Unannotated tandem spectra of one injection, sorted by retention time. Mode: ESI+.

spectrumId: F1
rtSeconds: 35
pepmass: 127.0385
peaks:
  84.960: 24
  90.903: 7
  98.058: 13
  109.028: 100
  120.982: 15
  121.050: 7
  127.037: 84

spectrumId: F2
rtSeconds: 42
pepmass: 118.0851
peaks:
  93.040: 13
  94.039: 9
  102.052: 9
  107.020: 7
  111.048: 10
  118.086: 100

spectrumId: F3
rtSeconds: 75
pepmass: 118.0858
peaks:
  95.016: 7
  98.512: 8
  112.524: 5
  118.086: 100

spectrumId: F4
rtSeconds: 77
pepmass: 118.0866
peaks:
  104.022: 12
  114.618: 6
  114.820: 6
  118.086: 100

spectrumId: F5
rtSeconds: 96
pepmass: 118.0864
peaks:
  116.075: 11
  118.086: 100

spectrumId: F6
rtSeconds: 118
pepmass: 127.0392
peaks:
  79.061: 9
  81.032: 23
  84.957: 37
  102.967: 6
  109.027: 68
  127.037: 100

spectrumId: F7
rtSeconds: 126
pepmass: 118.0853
peaks:
  76.042: 16
  112.953: 11
  118.084: 100

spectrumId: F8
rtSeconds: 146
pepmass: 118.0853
peaks:
  94.956: 6
  96.517: 12
  104.519: 10
  118.085: 100

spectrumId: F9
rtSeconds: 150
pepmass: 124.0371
peaks:
  79.054: 8
  89.018: 11
  112.035: 12
  113.966: 12
  118.840: 4
  119.013: 8
  124.038: 100

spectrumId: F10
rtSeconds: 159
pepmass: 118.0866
peaks:
  74.951: 9
  118.087: 100

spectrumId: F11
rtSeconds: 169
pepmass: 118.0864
peaks:
  105.019: 8
  113.958: 4
  118.086: 100

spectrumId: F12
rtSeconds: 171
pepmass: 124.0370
peaks:
  88.020: 9
  109.029: 19
  111.024: 15
  112.036: 14
  113.957: 9
  124.036: 100

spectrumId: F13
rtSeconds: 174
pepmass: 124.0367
peaks:
  89.060: 7
  96.043: 7
  106.030: 9
  112.027: 12
  119.019: 9
  119.037: 12
  124.039: 100

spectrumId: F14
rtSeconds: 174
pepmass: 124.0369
peaks:
  78.035: 8
  81.069: 9
  102.036: 10
  112.039: 17
  117.958: 5
  118.027: 13
  122.026: 9
  124.036: 100

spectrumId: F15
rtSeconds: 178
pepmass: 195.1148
peaks:
  83.083: 4
  99.080: 4
  107.047: 5
  111.118: 4
  116.028: 6
  120.040: 3
  125.034: 6
  135.044: 3
  141.971: 5
  149.060: 4
  150.964: 4
  151.090: 4
  154.095: 3
  155.977: 4
  165.030: 5
  165.093: 4
  168.973: 3
  170.977: 3
  173.983: 16
  175.098: 2
  195.115: 100

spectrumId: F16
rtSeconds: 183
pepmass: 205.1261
peaks:
  93.035: 6
  98.025: 5
  111.046: 6
  158.977: 4
  163.018: 4
  163.117: 19
  182.068: 7
  182.136: 6
  183.026: 7
  187.092: 9
  187.114: 10
  189.088: 5
  191.949: 4
  205.127: 100

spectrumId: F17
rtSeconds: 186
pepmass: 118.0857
peaks:
  76.932: 10
  99.081: 13
  118.084: 100

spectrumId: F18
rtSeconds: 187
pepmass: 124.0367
peaks:
  81.035: 13
  82.026: 9
  88.024: 14
  99.943: 8
  101.007: 13
  109.029: 8
  119.020: 20
  124.039: 100

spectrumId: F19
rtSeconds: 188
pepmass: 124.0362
peaks:
  88.020: 10
  109.027: 20
  119.018: 10
  124.040: 100

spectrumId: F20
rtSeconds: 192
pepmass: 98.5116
peaks:
  78.002: 3
  87.005: 38
  88.024: 10
  96.009: 100

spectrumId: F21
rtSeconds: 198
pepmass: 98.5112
peaks:
  85.019: 13
  87.001: 14
  88.123: 13
  95.032: 10
  96.009: 100

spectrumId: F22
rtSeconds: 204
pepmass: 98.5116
peaks:
  87.005: 34
  96.009: 100
  97.005: 11

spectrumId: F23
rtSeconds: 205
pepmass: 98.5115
peaks:
  78.004: 11
  79.016: 4
  86.004: 10
  87.005: 38
  88.022: 14
  96.009: 100

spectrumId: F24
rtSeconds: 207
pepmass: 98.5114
peaks:
  87.004: 76
  95.989: 5
  96.010: 100
  96.953: 5

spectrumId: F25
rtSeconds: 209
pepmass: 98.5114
peaks:
  86.008: 10
  87.004: 100
  87.063: 11
  96.009: 85

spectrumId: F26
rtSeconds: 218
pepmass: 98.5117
peaks:
  87.002: 45
  90.947: 9
  96.009: 100
  97.009: 12

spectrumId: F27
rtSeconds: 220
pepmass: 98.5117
peaks:
  87.004: 24
  88.026: 16
  90.948: 10
  90.990: 18
  95.988: 10
  96.009: 100

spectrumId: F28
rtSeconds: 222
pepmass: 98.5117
peaks:
  87.004: 20
  88.022: 16
  89.916: 8
  95.010: 6
  96.008: 100

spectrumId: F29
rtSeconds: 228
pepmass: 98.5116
peaks:
  87.002: 13
  88.022: 18
  96.009: 100
  96.038: 10
  96.976: 10

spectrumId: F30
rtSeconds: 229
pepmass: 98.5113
peaks:
  87.006: 62
  96.008: 100

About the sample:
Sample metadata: blank or medium control
